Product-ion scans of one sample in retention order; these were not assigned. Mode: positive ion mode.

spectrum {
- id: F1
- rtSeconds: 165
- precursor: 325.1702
m/z (Th)  int
83.0491  233
84.0800  167
98.0558  73
100.0752  157
101.0585  345
110.0691  114
124.0607  203
125.0696  488
126.0538  756
130.0853  145
138.0784  83
151.0854  130
162.0540  89
163.0842  267
165.1015  79
174.0187  92
189.0989  180
207.1118  1747
208.1147  542
209.0872  76
225.1229  2993
226.1240  216
227.1273  135
241.0920  82
307.1628  834
308.1677  187
325.1751  10000
}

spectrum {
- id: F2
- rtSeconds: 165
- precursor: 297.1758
m/z (Th)  int
98.0562  634
110.0698  640
120.0776  492
130.0839  515
158.9262  470
162.0869  464
164.1164  453
176.9333  521
197.1290  1007
232.9264  577
233.1313  589
258.8982  498
279.1717  1296
297.1798  10000
}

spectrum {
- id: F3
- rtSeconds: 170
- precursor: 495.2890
m/z (Th)  int
70.0629  177
84.0809  559
100.0746  561
110.0935  245
112.1115  969
116.0701  218
129.1021  226
129.1375  539
155.1159  1415
156.1180  177
171.1495  440
172.1447  202
213.0914  298
225.0899  775
226.0932  343
229.2024  313
243.0920  168
253.0868  517
266.0815  202
271.0941  394
298.1518  172
324.1591  495
350.1724  870
356.2315  175
369.1957  197
421.2090  931
422.2143  406
423.2410  229
438.2403  417
452.2554  779
453.2516  182
466.2686  2876
467.2740  1221
478.2722  1219
479.2717  782
495.2955  10000
}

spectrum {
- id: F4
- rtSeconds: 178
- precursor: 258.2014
m/z (Th)  int
70.0649  625
81.0681  411
84.9589  368
91.0509  389
131.0003  565
147.1160  415
149.0109  450
156.0656  450
194.1530  330
222.1846  5161
223.1875  574
240.1945  10000
241.1985  1460
258.2047  3203
}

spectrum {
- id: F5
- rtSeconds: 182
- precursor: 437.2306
m/z (Th)  int
84.0810  672
115.0521  504
120.0793  768
129.1004  984
152.1081  468
216.1153  456
229.0473  468
255.1297  462
282.1150  582
437.2336  10000
}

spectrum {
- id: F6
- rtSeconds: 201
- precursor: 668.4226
m/z (Th)  int
86.0958  894
102.0528  583
147.0744  596
185.1645  1627
213.1595  4434
214.1615  557
244.1272  7690
245.1320  1749
313.0998  512
325.1369  544
326.2409  2178
343.1920  752
425.3116  603
622.0304  10000
623.0312  1134
624.0318  564
}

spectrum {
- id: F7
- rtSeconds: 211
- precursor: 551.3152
m/z (Th)  int
70.0656  384
110.0716  537
116.0708  1122
120.0800  788
146.0795  1704
183.1476  522
191.0677  778
248.1251  630
259.1671  1748
260.1740  473
263.1346  1591
264.1399  428
287.1585  891
293.1536  591
361.2607  551
387.1805  443
498.2186  379
551.3217  10000
}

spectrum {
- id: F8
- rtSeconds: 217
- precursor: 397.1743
m/z (Th)  int
120.0785  281
148.0747  729
150.0908  216
176.1056  1155
177.1090  203
188.1033  204
190.1236  219
192.0994  246
192.1372  1768
193.1413  366
204.1028  211
216.1373  913
217.1403  244
234.1476  10000
235.1518  1526
236.1531  228
}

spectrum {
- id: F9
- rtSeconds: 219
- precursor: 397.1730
m/z (Th)  int
128.0692  502
131.0008  407
137.0813  474
148.0750  1100
176.1059  804
177.1089  502
188.1073  402
192.0997  603
192.1361  2947
206.1516  804
216.1381  1575
234.1480  10000
235.1508  1847
292.9029  474
332.2247  426
}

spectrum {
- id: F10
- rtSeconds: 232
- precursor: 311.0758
m/z (Th)  int
92.0484  1980
108.0433  3298
125.0570  270
127.0490  273
141.0520  316
154.0599  925
155.0670  604
156.0101  3857
156.0755  10000
157.0130  270
157.0785  505
173.0572  776
218.0217  1048
230.0784  476
245.1020  1261
311.0793  2113
}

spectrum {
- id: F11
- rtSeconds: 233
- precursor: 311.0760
m/z (Th)  int
92.0484  2544
108.0433  4109
109.0468  293
125.0574  294
127.0489  365
141.0519  460
154.0597  1092
155.0671  713
156.0101  3787
156.0755  10000
157.0126  217
157.0784  605
173.0574  915
218.0213  806
230.0782  435
245.1020  1134
311.0797  1644
}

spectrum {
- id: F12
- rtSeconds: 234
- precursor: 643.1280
m/z (Th)  int
143.1188  399
231.1139  380
333.0618  10000
334.0632  1368
335.0605  534
355.0397  614
385.1875  645
542.2523  1868
543.2552  894
544.2610  534
}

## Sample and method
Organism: Mus musculus
Mass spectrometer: maXis
Genotype: TH-Cre
Treatment: control virus (no DREADD) with C21
Material: feces
Time: day 1 of C21
Accession: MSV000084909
